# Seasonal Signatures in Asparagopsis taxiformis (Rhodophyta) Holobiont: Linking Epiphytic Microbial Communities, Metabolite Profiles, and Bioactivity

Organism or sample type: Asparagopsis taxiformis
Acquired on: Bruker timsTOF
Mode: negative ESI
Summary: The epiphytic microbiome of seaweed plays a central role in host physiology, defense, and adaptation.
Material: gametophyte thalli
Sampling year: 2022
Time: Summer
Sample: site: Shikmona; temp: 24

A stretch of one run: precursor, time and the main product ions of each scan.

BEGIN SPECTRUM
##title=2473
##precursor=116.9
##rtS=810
# ProductMz	Relative
100.9	16
116.9	100
END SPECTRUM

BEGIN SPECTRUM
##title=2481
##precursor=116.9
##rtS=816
# ProductMz	Relative
100.9	24
116.9	100
END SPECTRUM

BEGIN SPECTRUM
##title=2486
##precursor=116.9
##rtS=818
# ProductMz	Relative
100.9	68
116.9	100
END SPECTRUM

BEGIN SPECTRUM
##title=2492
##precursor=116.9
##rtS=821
# ProductMz	Relative
100.9	44
116.9	100
END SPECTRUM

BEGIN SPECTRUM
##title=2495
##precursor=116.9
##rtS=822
# ProductMz	Relative
100.9	85
116.9	100
END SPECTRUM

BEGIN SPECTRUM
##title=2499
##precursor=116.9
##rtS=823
# ProductMz	Relative
100.9	28
116.9	100
END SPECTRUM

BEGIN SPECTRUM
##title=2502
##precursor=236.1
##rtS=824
# ProductMz	Relative
177.1	100
END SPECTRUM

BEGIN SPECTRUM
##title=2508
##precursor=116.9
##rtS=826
# ProductMz	Relative
100.9	43
116.9	100
END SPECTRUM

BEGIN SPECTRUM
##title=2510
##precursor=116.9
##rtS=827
# ProductMz	Relative
100.9	52
116.9	100
END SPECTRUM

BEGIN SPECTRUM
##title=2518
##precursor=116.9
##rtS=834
# ProductMz	Relative
100.9	18
116.9	100
END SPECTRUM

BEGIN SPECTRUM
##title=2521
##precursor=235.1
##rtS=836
# ProductMz	Relative
189.1	96
235.1	100
END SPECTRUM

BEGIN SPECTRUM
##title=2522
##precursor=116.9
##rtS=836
# ProductMz	Relative
100.9	48
116.9	100
END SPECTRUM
